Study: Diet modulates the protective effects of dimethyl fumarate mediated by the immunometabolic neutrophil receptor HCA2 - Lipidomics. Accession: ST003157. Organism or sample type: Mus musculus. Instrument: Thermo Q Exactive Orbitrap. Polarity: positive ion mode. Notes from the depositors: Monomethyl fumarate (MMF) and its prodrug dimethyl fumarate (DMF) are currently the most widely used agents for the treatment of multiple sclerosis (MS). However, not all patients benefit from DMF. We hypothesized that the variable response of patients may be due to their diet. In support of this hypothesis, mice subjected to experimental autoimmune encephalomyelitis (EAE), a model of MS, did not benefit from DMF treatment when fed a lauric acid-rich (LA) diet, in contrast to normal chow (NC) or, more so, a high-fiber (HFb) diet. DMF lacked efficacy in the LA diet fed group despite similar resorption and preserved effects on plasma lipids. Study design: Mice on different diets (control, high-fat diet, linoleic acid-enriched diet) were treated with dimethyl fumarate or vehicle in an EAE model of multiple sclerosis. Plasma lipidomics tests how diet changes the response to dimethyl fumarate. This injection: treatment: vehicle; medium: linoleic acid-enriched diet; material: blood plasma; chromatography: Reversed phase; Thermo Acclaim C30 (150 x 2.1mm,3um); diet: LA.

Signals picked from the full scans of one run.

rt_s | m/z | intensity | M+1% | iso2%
595 | 1656.138 | 1.3e6 | - | -
595 | 1210.862 | 1.1e6 | - | -
595 | 714.541 | 1.1e6 | - | -
595 | 1654.634 | 1.1e6 | - | -
595 | 1681.124 | 6.4e5 | - | -
599 | 1447.032 | 8.8e6 | 103 | 68
599 | 818.566 | 8.4e6 | 60 | -
599 | 804.612 | 5.2e6 | 62 | -
599 | 874.555 | 4.4e6 | 57 | 17
599 | 885.546 | 3.5e6 | 59 | -
599 | 844.583 | 2.1e6 | 47 | -
599 | 848.558 | 1.6e6 | - | -
599 | 829.616 | 1.3e6 | 72 | -
602 | 1469.013 | 1.2e7 | 89 | 53
602 | 711.566 | 1.2e7 | 40 | -
602 | 723.510 | 1.1e7 | - | -
602 | 1495.028 | 8.1e6 | 109 | -
602 | 570.547 | 7.7e6 | - | -
602 | 1473.046 | 6.5e6 | 95 | -
602 | 900.570 | 3.2e6 | 47 | -
602 | 535.433 | 2.7e6 | - | -
602 | 804.553 | 2.3e6 | 51 | -
602 | 844.623 | 1.3e6 | - | -
605 | 766.539 | 1.1e7 | 53 | -
605 | 751.546 | 4.3e6 | - | -
605 | 625.519 | 3.5e6 | - | -
605 | 740.558 | 3.1e6 | 55 | -
605 | 651.534 | 2.5e6 | - | -
608 | 615.534 | 3.9e6 | - | -
608 | 820.580 | 3.7e6 | 53 | -
608 | 862.554 | 2.6e6 | - | -
612 | 1600.166 | 7.0e6 | 88 | 78
612 | 1562.193 | 5.9e6 | - | -
612 | 1574.148 | 5.4e6 | 112 | -
612 | 1577.153 | 4.1e6 | - | -
612 | 1658.134 | 1.4e6 | - | -
616 | 725.532 | 8.4e6 | - | -
616 | 1982.940 | 7.7e6 | - | -
616 | 1199.360 | 6.8e6 | - | -
616 | 1983.442 | 6.0e6 | 76 | 44
